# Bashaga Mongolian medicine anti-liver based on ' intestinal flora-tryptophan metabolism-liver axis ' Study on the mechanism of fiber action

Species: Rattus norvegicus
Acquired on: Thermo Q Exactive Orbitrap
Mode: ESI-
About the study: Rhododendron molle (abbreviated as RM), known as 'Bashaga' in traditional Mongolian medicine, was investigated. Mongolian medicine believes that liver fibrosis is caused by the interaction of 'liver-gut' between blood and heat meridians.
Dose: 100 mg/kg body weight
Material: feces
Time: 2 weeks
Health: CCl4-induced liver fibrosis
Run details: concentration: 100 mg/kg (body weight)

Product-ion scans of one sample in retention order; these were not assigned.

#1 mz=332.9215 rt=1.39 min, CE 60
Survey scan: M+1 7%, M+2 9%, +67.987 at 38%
++++ [> 50 %] | 61.9868, 92.9187, 250.8012, 85.9065, 61.0850, 217.0595, 89.0020, 109.9955

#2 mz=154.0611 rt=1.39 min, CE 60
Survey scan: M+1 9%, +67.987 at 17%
++++ [> 50 %] | 93.0443
+++ [15–50 %] | 52.0317, 56.0572, 50.9774

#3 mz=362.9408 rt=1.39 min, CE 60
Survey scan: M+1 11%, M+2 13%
++++ [> 50 %] | 102.9874, 92.3436
+++ [15–50 %] | 227.8723, 199.4431, 204.7277, 185.4899, 99.9245, 102.6319, 70.4650

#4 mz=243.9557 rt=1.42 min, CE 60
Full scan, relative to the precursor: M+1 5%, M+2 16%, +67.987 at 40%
++++ [> 50 %] | 61.9868
+++ [15–50 %] | 182.1575, 164.1086, 59.0412, 50.0724

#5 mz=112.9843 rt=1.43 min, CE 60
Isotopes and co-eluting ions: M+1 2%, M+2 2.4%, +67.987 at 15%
++++ [> 50 %] | 76.0972, 89.6083, 99.7702, 69.0075, 85.0911, 59.7816, 50.3245

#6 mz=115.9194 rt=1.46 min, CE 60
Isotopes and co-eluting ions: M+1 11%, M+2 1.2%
++++ [> 50 %] | 99.9243

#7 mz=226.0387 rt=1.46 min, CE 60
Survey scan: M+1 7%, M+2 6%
++++ [> 50 %] | 80.9637
++ [4–15 %] | 79.9558

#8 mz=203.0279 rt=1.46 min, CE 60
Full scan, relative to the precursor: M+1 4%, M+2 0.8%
++++ [> 50 %] | 61.9869
+ [≤ 4 %] | 74.0232

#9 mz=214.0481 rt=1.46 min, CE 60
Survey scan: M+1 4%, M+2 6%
++++ [> 50 %] | 78.9575
++ [4–15 %] | 61.9869, 144.0079

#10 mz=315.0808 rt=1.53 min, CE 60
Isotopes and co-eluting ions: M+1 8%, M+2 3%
++++ [> 50 %] | 79.9557, 80.9637, 102.0544
+++ [15–50 %] | 96.9586

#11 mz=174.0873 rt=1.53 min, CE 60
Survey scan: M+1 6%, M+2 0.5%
++++ [> 50 %] | 131.0812
++ [4–15 %] | 83.0599, 157.0348, 102.0166

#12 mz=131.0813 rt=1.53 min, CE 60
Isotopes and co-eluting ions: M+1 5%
++++ [> 50 %] | 88.0389, 131.0814
+++ [15–50 %] | 100.9119, 63.9986
